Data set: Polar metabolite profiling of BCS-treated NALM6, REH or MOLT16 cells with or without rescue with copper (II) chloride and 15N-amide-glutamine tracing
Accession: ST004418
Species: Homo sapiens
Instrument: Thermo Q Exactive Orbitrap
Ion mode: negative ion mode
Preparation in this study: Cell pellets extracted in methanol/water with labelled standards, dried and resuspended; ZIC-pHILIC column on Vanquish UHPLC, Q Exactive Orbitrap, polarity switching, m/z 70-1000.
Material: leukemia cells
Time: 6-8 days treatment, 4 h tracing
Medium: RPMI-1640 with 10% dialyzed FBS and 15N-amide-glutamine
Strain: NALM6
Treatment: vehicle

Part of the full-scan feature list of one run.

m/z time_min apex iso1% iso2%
152.986 6.51 5.7e5 - -
200.014 6.51 4.4e5 - -
353.975 6.51 4.0e5 - -
258.027 6.51 3.3e5 - -
259.872 6.51 2.4e5 - -
94.996 6.54 5.2e5 - -
243.985 6.54 4.3e5 - -
126.970 6.54 4.2e5 - -
115.078 6.54 4.0e5 - -
319.003 6.54 3.8e5 - -
259.964 6.54 2.7e5 - -
141.987 6.54 2.7e5 - -
83.014 6.56 4.4e5 - -
258.008 6.56 3.7e5 - -
261.990 6.56 2.6e5 - -
306.963 6.56 2.2e5 - -
153.994 6.59 1.6e6 - -
395.167 6.59 9.1e5 - -
258.088 6.59 7.9e5 - -
257.960 6.59 6.9e5 - -
154.997 6.59 5.8e5 - -
198.003 6.59 4.5e5 - -
257.873 6.60 1.2e6 - -
258.022 6.60 1.7e5 - -
111.010 6.61 2.0e6 - -
106.997 6.61 8.1e5 - -
87.997 6.61 6.6e5 - -
136.042 6.61 4.7e5 - -
212.019 6.61 3.7e5 - -
124.988 6.61 3.6e5 - -
138.945 6.61 2.4e5 - -
306.845 6.63 3.4e5 - -
760.965 6.63 1.4e6 - -
321.985 6.63 1.3e6 - -
394.923 6.63 1.1e6 - -
152.987 6.63 1.1e6 - -
395.941 6.63 7.4e5 - -
395.015 6.63 6.8e5 - -
372.958 6.63 5.6e5 - -
244.008 6.63 4.9e5 - -
593.982 6.63 4.8e5 - -
395.760 6.63 4.1e5 - -
80.965 6.63 3.4e5 - -
595.983 6.63 3.3e5 - -
78.906 6.63 3.1e5 - -
200.014 6.63 3.0e5 - -
76.748 6.63 2.6e5 - -
258.094 6.66 1.1e6 14 -
395.031 6.66 4.5e5 - -
127.005 6.66 3.8e5 - -
74.025 6.66 3.7e5 - -
353.008 6.66 3.3e5 - -
168.047 6.66 2.7e5 - -
394.749 6.68 8.1e5 - -
110.026 6.68 3.4e5 - -
394.901 6.68 3.2e5 - -
123.017 6.68 2.8e5 - -
188.985 6.68 2.7e5 - -
394.759 6.71 1.7e6 - -
395.179 6.71 1.5e6 - -
391.034 6.71 1.4e6 - -
395.015 6.71 6.4e5 - -
83.014 6.71 3.4e5 - -
395.023 6.71 2.8e5 - -
365.995 6.73 5.7e5 - -
289.038 6.73 5.2e5 - -
366.988 6.73 3.0e5 - -
399.960 6.73 1.9e5 - -
338.959 6.73 1.5e5 - -
157.125 6.73 6.3e5 - -
122.026 6.73 3.8e5 - -
257.939 6.73 1.7e5 - -
395.167 6.76 7.7e5 - -
143.109 6.76 6.6e5 - -
126.988 6.76 5.7e5 - -
258.089 6.76 5.2e5 - -
137.106 6.76 3.7e5 - -
109.042 6.76 3.1e5 - -
205.975 6.76 2.4e5 - -
333.019 6.76 1.6e5 - -
246.986 6.76 1.4e5 - -
395.946 6.78 5.3e5 - -
363.997 6.78 2.3e6 - -
217.021 6.78 1.1e6 - -
277.990 6.78 8.6e5 - -
321.985 6.78 8.3e5 - -
306.967 6.78 7.8e5 - -
262.989 6.78 7.1e5 - -
390.038 6.78 4.8e5 - -
307.131 6.78 4.4e5 - -
396.935 6.78 4.3e5 - -
246.024 6.78 4.2e5 - -
761.967 6.78 3.9e5 - -
394.878 6.78 3.9e5 - -
395.057 6.78 3.6e5 - -
277.944 6.78 3.5e5 - -
234.034 6.78 3.4e5 - -
316.040 6.78 3.4e5 - -
472.944 6.78 2.9e5 - -
588.990 6.78 2.8e5 - -
395.763 6.78 2.7e5 - -
309.994 6.78 2.7e5 - -
244.008 6.78 2.6e5 - -
98.025 6.78 2.3e5 - -
243.991 6.78 2.3e5 - -
294.994 6.78 2.3e5 - -
310.978 6.78 2.0e5 - -
123.988 6.81 3.0e5 - -
353.974 6.81 1.4e5 - -
134.009 6.83 2.6e5 - -
258.008 6.83 2.4e5 - -
396.181 6.83 1.7e5 - -
261.990 6.83 1.3e5 - -
395.168 6.86 1.0e6 - -
88.004 6.86 2.8e5 - -
256.237 6.86 2.0e5 - -
307.125 6.86 2.0e5 - -
171.140 6.86 1.9e5 - -
140.992 6.86 1.4e5 - -
199.019 6.86 1.3e5 - -
153.994 6.88 1.1e6 - -
232.987 6.91 2.0e5 - -
156.014 6.93 5.3e5 - -
115.042 6.93 4.3e5 - -
259.971 6.93 3.7e5 - -
257.870 6.93 3.3e5 - -
343.968 6.93 3.1e5 - -
395.171 6.95 1.2e6 20 -
394.751 6.95 6.6e5 - -
307.004 6.95 4.5e5 - -
316.040 6.95 4.1e5 - -
277.996 6.95 3.8e5 - -
395.048 6.95 2.1e5 - -
307.127 6.95 1.8e5 - -
396.002 6.95 1.8e5 - -
426.938 6.98 2.4e6 - -
99.009 6.98 1.5e6 - -
394.759 6.98 1.1e6 - -
391.034 6.98 8.2e5 - -
106.042 6.98 8.1e5 - -
143.109 6.98 7.5e5 - -
198.016 6.98 7.3e5 - -
168.985 6.98 6.9e5 - -
409.045 6.98 5.4e5 - -
257.874 6.98 5.3e5 - -
182.996 6.98 5.2e5 - -
83.025 6.98 4.8e5 - -
148.995 6.98 4.3e5 - -
204.980 6.98 3.6e5 - -
277.944 6.98 3.5e5 - -
212.985 6.98 3.3e5 - -
139.025 6.98 3.1e5 - -
428.933 6.98 2.9e5 - -
256.974 6.98 2.8e5 - -
257.960 6.98 2.5e5 - -
258.089 6.98 2.4e5 - -
94.996 6.98 2.1e5 - -
390.038 6.98 2.0e5 - -
233.156 6.98 2.0e5 - -
408.059 6.98 1.7e5 - -
306.844 6.98 1.6e5 - -
381.990 7.00 3.4e5 - -
394.916 7.00 2.1e5 - -
184.962 7.00 5.7e5 - -
171.989 7.00 5.5e5 - -
201.993 7.00 4.3e5 - -
162.003 7.00 3.9e5 - -
107.993 7.00 3.1e5 - -
215.995 7.00 2.8e5 - -
165.998 7.00 2.6e5 - -
183.989 7.00 2.5e5 - -
111.996 7.00 2.4e5 - -
87.885 7.03 2.2e6 - -
812.921 7.03 2.1e6 31 16
245.016 7.03 1.8e6 - -
416.948 7.03 1.7e6 16 9
395.175 7.03 1.2e6 - -
584.978 7.03 1.0e6 21 -
394.764 7.03 8.8e5 - -
177.042 7.03 8.0e5 - -
625.950 7.03 7.9e5 33 -
87.997 7.03 6.8e5 - -
776.960 7.03 5.3e5 - -
84.333 7.03 4.7e5 - -
321.985 7.03 4.7e5 - -
366.987 7.03 4.6e5 - -
427.940 7.03 4.5e5 - -
261.974 7.03 4.3e5 - -
379.979 7.03 3.9e5 - -
795.937 7.03 3.4e5 - -
382.982 7.03 3.1e5 - -
834.903 7.03 3.1e5 - -
88.107 7.03 3.1e5 - -
828.895 7.03 2.7e5 - -
270.102 7.03 2.2e5 - -
198.987 7.03 2.0e5 - -
321.001 7.03 2.0e5 - -
608.975 7.03 2.0e5 - -
137.026 7.03 1.9e5 - -
394.886 7.03 1.9e5 - -
